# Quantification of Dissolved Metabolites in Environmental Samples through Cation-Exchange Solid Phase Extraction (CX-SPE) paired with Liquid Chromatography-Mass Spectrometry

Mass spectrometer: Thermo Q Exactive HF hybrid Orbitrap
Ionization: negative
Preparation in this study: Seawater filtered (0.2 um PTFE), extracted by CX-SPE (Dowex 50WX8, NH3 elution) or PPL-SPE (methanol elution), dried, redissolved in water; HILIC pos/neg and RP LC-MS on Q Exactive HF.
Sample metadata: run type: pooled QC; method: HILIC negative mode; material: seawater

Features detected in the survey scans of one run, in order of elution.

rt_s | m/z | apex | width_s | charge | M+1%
136 | 111.044 | 1.5e5 | 5 | - | -
136 | 187.061 | 1.5e5 | 9 | - | -
136 | 214.002 | 1.5e5 | 4 | - | -
136 | 203.093 | 1.3e5 | 5 | - | -
136 | 205.025 | 1.3e5 | 5 | - | -
136 | 202.019 | 1.3e5 | 5 | - | -
136 | 231.087 | 1.3e5 | 7 | - | -
136 | 141.055 | 1.2e5 | 7 | - | -
136 | 215.092 | 1.2e5 | 7 | - | -
136 | 170.082 | 1.2e5 | 6 | - | -
136 | 140.071 | 1.2e5 | 35 | - | -
136 | 243.088 | 1.2e5 | 6 | - | -
136 | 122.024 | 9.7e4 | 7 | - | -
136 | 169.051 | 9.6e4 | 7 | - | -
136 | 224.093 | 8.4e4 | 7 | - | -
136 | 264.088 | 8.0e4 | 5 | - | -
136 | 108.044 | 7.7e4 | 7 | - | -
136 | 225.077 | 7.6e4 | 8 | - | -
136 | 240.088 | 6.0e4 | 9 | - | -
136 | 111.008 | 5.9e4 | 19 | - | -
136 | 214.018 | 5.5e4 | 7 | - | -
136 | 126.055 | 5.3e4 | 7 | - | -
136 | 237.089 | 4.8e4 | 7 | - | -
136 | 172.097 | 4.7e4 | 12 | - | -
136 | 116.071 | 4.5e4 | 8 | - | -
136 | 242.104 | 4.2e4 | 7 | - | -
136 | 194.082 | 4.1e4 | 17 | - | -
136 | 223.073 | 4.0e4 | 10 | - | -
137 | 76.987 | 1.0e5 | 22 | - | -
137 | 197.009 | 9.8e4 | 6 | - | -
137 | 61.027 | 7.2e4 | 15 | - | -
138 | 143.034 | 1.6e5 | 10 | - | -
138 | 201.012 | 1.4e5 | 6 | - | -
138 | 204.034 | 1.1e5 | 9 | - | -
138 | 420.171 | 8.1e4 | 27 | - | -
138 | 183.004 | 5.4e4 | 18 | - | -
138 | 503.208 | 5.0e4 | 5 | - | -
138 | 227.104 | 4.5e4 | 7 | - | -
139 | 156.066 | 8.2e4 | 17 | - | -
139 | 165.019 | 4.6e4 | 17 | - | -
139 | 471.943 | 4.6e4 | 12 | - | -
140 | 94.992 | 1.1e5 | 27 | - | -
142 | 79.956 | 2.3e5 | 5 | - | -
142 | 141.000 | 1.3e5 | 29 | - | -
142 | 378.146 | 6.2e4 | 58 | - | -
142 | 154.959 | 4.0e4 | 16 | - | -
143 | 61.116 | 1.6e5 | 36 | - | -
143 | 128.034 | 7.6e4 | 42 | - | -
143 | 115.003 | 5.6e4 | 39 | - | -
143 | 149.027 | 5.5e4 | 10 | - | -
144 | 238.072 | 2.4e5 | 10 | 1 | 19
144 | 227.086 | 5.2e4 | 11 | - | -
144 | 140.046 | 4.2e4 | 28 | - | -
145 | 119.034 | 7.1e4 | 45 | - | -
146 | 471.944 | 8.3e4 | 6 | - | -
146 | 152.985 | 4.1e4 | 6 | - | -
147 | 229.144 | 6.8e4 | 13 | - | -
147 | 146.965 | 5.9e4 | 14 | - | -
147 | 207.087 | 5.1e4 | 11 | - | -
147 | 96.969 | 4.8e4 | 33 | - | -
148 | 194.906 | 6.4e4 | 20 | - | -
148 | 101.035 | 5.5e4 | 51 | - | -
149 | 232.925 | 7.3e4 | 22 | - | -
149 | 210.932 | 7.0e4 | 20 | - | -
150 | 114.068 | 8.6e4 | 11 | - | -
150 | 170.060 | 7.3e4 | 27 | - | -
150 | 235.953 | 6.1e4 | 19 | - | -
152 | 137.035 | 2.5e5 | 17 | - | -
152 | 164.046 | 6.7e4 | 45 | - | -
152 | 124.990 | 6.0e4 | 16 | - | -
152 | 138.030 | 5.2e4 | 23 | - | -
152 | 188.057 | 4.7e4 | 22 | - | -
152 | 151.062 | 4.3e4 | 15 | - | -
152 | 205.017 | 3.9e4 | 15 | - | -
153 | 208.934 | 1.6e5 | 22 | - | -
153 | 173.957 | 6.3e4 | 22 | - | -
155 | 286.912 | 6.1e4 | 21 | - | -
155 | 127.003 | 5.3e4 | 15 | - | -
155 | 174.954 | 5.0e4 | 23 | - | -
156 | 162.959 | 4.9e4 | 25 | - | -
156 | 94.004 | 4.9e4 | 12 | - | -
157 | 61.001 | 2.9e5 | 11 | - | -
157 | 66.009 | 2.4e5 | 23 | - | -
157 | 93.045 | 1.4e5 | 16 | - | -
157 | 355.098 | 1.4e5 | 58 | - | -
157 | 308.902 | 4.7e4 | 12 | - | -
158 | 212.017 | 6.7e4 | 45 | - | -
158 | 61.036 | 6.0e4 | 21 | - | -
158 | 312.012 | 5.7e4 | 56 | - | -
158 | 144.974 | 4.4e4 | 26 | - | -
158 | 83.049 | 4.2e4 | 14 | - | -
158 | 165.040 | 4.1e4 | 12 | - | -
158 | 108.044 | 4.1e4 | 14 | - | -
158 | 313.931 | 4.0e4 | 9 | - | -
159 | 127.039 | 1.1e5 | 11 | - | -
159 | 135.030 | 5.7e4 | 10 | - | -
159 | 166.014 | 4.7e4 | 11 | - | -
160 | 123.011 | 2.4e5 | 5 | - | -
161 | 201.023 | 1.4e5 | 24 | - | -
161 | 91.039 | 4.4e4 | 39 | - | -
